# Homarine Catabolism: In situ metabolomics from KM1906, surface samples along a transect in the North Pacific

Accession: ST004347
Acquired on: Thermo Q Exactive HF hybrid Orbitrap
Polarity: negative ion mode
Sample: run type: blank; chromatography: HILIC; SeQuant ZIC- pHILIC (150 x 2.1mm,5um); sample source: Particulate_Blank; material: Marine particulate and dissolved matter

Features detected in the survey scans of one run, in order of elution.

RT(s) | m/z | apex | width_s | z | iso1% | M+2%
1274 | 84.019 | 1.2e5 | 16 | - | - | -
1274 | 108.039 | 9.8e4 | 7 | - | - | -
1274 | 129.055 | 9.8e4 | 61 | - | - | -
1274 | 112.998 | 8.9e4 | 16 | - | - | -
1274 | 174.974 | 8.3e4 | 52 | - | - | -
1274 | 151.061 | 7.3e4 | 23 | - | - | -
1274 | 141.030 | 6.9e4 | 11 | - | - | -
1274 | 79.029 | 6.5e4 | 6 | - | - | -
1274 | 126.030 | 5.9e4 | 6 | - | - | -
1274 | 219.088 | 5.6e4 | 7 | - | - | -
1274 | 76.987 | 5.6e4 | 6 | - | - | -
1274 | 123.989 | 4.7e4 | 14 | - | - | -
1275 | 186.078 | 2.5e5 | 8 | - | - | -
1275 | 113.034 | 1.4e5 | 13 | - | - | -
1275 | 135.067 | 7.2e4 | 9 | - | - | -
1275 | 100.003 | 6.6e4 | 10 | - | - | -
1275 | 115.014 | 5.4e4 | 8 | - | - | -
1276 | 130.040 | 4.3e5 | 9 | - | - | -
1276 | 93.008 | 2.8e5 | 8 | - | - | -
1276 | 177.077 | 2.6e5 | 8 | - | - | -
1276 | 147.067 | 2.5e5 | 9 | - | - | -
1276 | 137.035 | 2.4e5 | 9 | - | - | -
1276 | 90.009 | 2.4e5 | 8 | - | - | -
1276 | 160.051 | 1.9e5 | 8 | - | - | -
1276 | 144.056 | 1.6e5 | 9 | - | - | -
1276 | 146.035 | 1.6e5 | 9 | - | - | -
1276 | 166.061 | 1.6e5 | 19 | - | - | -
1276 | 228.089 | 1.1e5 | 14 | - | - | -
1276 | 205.073 | 1.1e5 | 16 | - | - | -
1276 | 96.056 | 1.1e5 | 21 | - | - | -
1276 | 227.026 | 1.0e5 | 45 | - | - | -
1276 | 191.093 | 9.5e4 | 21 | - | - | -
1276 | 159.030 | 8.6e4 | 6 | - | - | -
1276 | 200.057 | 8.0e4 | 5 | - | - | -
1276 | 200.094 | 7.8e4 | 10 | - | - | -
1277 | 171.067 | 4.5e5 | 8 | - | - | -
1277 | 159.067 | 4.4e5 | 8 | - | - | -
1277 | 157.051 | 4.2e5 | 9 | - | - | -
1277 | 187.062 | 2.6e5 | 8 | - | - | -
1277 | 119.024 | 2.1e5 | 9 | - | - | -
